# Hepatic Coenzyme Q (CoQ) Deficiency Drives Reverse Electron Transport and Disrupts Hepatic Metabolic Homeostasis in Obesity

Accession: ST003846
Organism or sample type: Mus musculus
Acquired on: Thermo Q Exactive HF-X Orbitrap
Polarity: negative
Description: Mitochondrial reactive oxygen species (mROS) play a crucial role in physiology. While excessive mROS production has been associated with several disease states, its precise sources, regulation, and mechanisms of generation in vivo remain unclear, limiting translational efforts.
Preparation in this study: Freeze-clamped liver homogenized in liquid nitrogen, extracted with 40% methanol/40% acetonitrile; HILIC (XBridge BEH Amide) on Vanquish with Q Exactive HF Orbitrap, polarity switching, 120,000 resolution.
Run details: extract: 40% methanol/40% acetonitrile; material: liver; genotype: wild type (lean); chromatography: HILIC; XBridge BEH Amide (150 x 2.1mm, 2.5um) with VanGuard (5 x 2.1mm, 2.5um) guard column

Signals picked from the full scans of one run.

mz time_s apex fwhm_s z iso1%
726.497 65 3.6e4 5 - -
158.939 65 1.8e4 12 - -
438.946 65 1.7e4 41 - -
283.029 65 1.7e4 16 - -
132.897 65 1.7e4 18 - -
480.957 65 1.7e4 65 - -
819.521 66 1.5e5 5 1 51
623.490 66 1.2e5 7 1 37
647.490 66 1.1e5 5 1 37
309.223 66 9.2e4 7 - -
114.921 66 8.0e4 69 - -
671.490 66 7.7e4 5 1 47
771.522 66 7.7e4 8 1 45
474.286 66 6.9e4 5 - -
580.339 66 6.1e4 5 - -
467.338 66 4.9e4 5 - -
562.958 66 4.0e4 5 - -
637.505 66 2.8e4 6 - -
98.907 66 2.2e4 26 - -
137.072 66 1.8e4 10 - -
221.105 66 1.4e4 19 - -
182.989 66 1.4e4 68 - -
701.539 68 1.4e5 8 1 53
417.322 68 9.8e4 6 1 21
208.935 68 9.1e4 5 - -
240.964 68 8.2e4 70 - -
625.506 68 7.7e4 6 1 42
91.022 68 7.0e4 4 - -
205.160 68 5.9e4 6 - -
443.248 68 5.5e4 5 - -
314.078 68 4.9e4 5 - -
176.818 68 4.7e4 69 - -
210.932 68 4.6e4 5 - -
242.176 68 3.9e4 8 - -
267.091 68 3.4e4 8 - -
663.521 68 3.2e4 5 - -
232.925 68 3.1e4 24 - -
398.954 68 2.8e4 47 - -
264.926 68 2.8e4 68 - -
157.051 68 2.7e4 6 - -
244.807 68 2.7e4 5 - -
654.496 68 2.7e4 5 - -
224.804 68 2.6e4 68 - -
96.976 68 2.5e4 9 - -
163.088 68 2.4e4 13 - -
312.731 68 2.1e4 6 - -
352.213 68 2.0e4 6 - -
236.992 68 2.0e4 30 - -
375.996 68 1.9e4 29 - -
202.029 68 1.4e4 43 - -
340.912 68 1.3e4 29 - -
426.968 69 1.4e5 4 - -
377.197 69 1.1e5 10 - -
703.554 69 1.1e5 9 1 51
268.983 69 7.5e4 4 - -
146.909 69 6.6e4 8 - -
727.555 69 4.7e4 8 1 57
125.025 69 2.9e4 8 - -
114.902 69 2.8e4 28 - -
246.805 69 2.8e4 8 - -
148.907 69 2.7e4 9 - -
285.223 69 2.2e4 5 - -
127.040 69 2.0e4 9 - -
113.025 69 1.9e4 8 - -
314.729 69 1.8e4 8 - -
215.015 69 1.4e4 8 - -
679.555 70 1.5e5 6 1 51
240.059 70 1.2e5 9 - -
745.504 70 9.3e4 11 - -
347.187 70 8.1e4 5 - -
153.092 70 5.6e4 8 - -
211.098 70 5.5e4 7 - -
297.047 70 5.5e4 6 - -
224.028 70 4.5e4 10 - -
93.035 70 4.3e4 57 - -
151.040 70 4.3e4 16 - -
205.124 70 3.5e4 9 - -
97.030 70 3.5e4 7 - -
212.835 70 3.3e4 12 - -
123.045 70 2.8e4 6 - -
153.056 70 2.3e4 6 - -
373.046 70 2.0e4 5 - -
213.016 70 1.3e4 10 - -
531.333 72 1.4e5 6 - -
311.296 72 1.1e5 4 - -
386.237 72 9.0e4 4 - -
227.794 72 6.0e4 10 - -
334.987 72 2.0e4 7 - -
862.564 73 1.0e5 5 - -
363.182 73 6.5e4 8 - -
332.990 73 5.5e4 6 - -
341.270 73 5.1e4 5 - -
299.026 73 2.8e4 11 - -
337.236 74 1.4e5 3 - -
794.501 74 1.0e5 5 - -
773.536 74 6.6e4 11 - -
233.155 74 6.3e4 31 - -
236.085 74 5.5e4 5 - -
351.221 74 5.1e4 3 - -
299.259 74 4.7e4 7 - -
